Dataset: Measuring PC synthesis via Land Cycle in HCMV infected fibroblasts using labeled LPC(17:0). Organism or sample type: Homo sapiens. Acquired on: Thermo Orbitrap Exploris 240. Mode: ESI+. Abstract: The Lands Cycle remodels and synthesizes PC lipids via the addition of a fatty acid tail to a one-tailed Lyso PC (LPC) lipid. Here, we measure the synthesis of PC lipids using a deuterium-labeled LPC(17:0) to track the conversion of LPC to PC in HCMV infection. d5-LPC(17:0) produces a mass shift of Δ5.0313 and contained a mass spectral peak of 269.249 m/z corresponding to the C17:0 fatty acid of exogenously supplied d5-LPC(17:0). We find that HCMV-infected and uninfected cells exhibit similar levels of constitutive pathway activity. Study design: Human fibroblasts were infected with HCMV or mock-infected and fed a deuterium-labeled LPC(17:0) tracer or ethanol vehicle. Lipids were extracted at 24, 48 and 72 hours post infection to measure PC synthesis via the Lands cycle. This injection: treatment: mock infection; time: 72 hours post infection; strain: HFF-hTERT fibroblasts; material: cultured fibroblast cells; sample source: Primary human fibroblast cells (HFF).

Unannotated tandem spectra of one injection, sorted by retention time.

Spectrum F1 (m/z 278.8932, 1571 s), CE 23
>30%	101.8810 223.8603 249.2964

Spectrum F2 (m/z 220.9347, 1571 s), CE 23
>30%	90.9767
10-30%	79.1115 171.9522

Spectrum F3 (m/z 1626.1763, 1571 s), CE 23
>30%	184.6899 190.5058 210.1612 220.3713 307.7630 326.6357 329.4696 678.6656 1235.3560 1365.3457 1418.3175

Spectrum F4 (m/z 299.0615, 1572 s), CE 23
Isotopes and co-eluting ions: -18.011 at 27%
>30%	66.7518 67.5377 83.1959 102.3536 104.6690 107.7735 109.3774 137.2779 157.4633 170.5667 299.0623

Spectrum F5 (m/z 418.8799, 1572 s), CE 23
>30%	96.0737 101.0566 173.9754 202.0656 233.9627 299.3301 347.8517 389.6802

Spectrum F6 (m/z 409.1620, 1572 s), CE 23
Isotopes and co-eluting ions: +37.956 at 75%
>30%	53.9395 88.9781 131.1433 203.2583 299.2055 409.1620

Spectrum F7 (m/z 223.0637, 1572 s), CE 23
>30%	223.0639
10-30%	59.9361 101.8529 110.8547

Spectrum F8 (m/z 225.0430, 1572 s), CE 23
>30%	76.0686 176.0305 225.0428

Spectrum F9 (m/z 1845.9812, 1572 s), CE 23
>30%	168.6833 170.8834 208.8326 260.3983 339.8774 340.5515 406.9020 466.9446 708.9778 1032.1187 1435.0295 1526.0155 1758.6708

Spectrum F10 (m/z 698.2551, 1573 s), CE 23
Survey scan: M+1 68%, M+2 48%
>30%	185.9074 221.0842 225.0426 263.7478 295.1018 329.3730 369.1230 387.8623 434.7041 543.2904

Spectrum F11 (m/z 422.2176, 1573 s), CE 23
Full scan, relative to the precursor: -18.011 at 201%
>30%	61.9042 88.9782 136.8301 264.9706 420.1687

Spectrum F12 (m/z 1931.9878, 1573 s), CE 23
>30%	158.6207 177.7220 202.0665 252.9461 264.5009 343.1164 385.4849 514.7034 669.3944 1709.3730
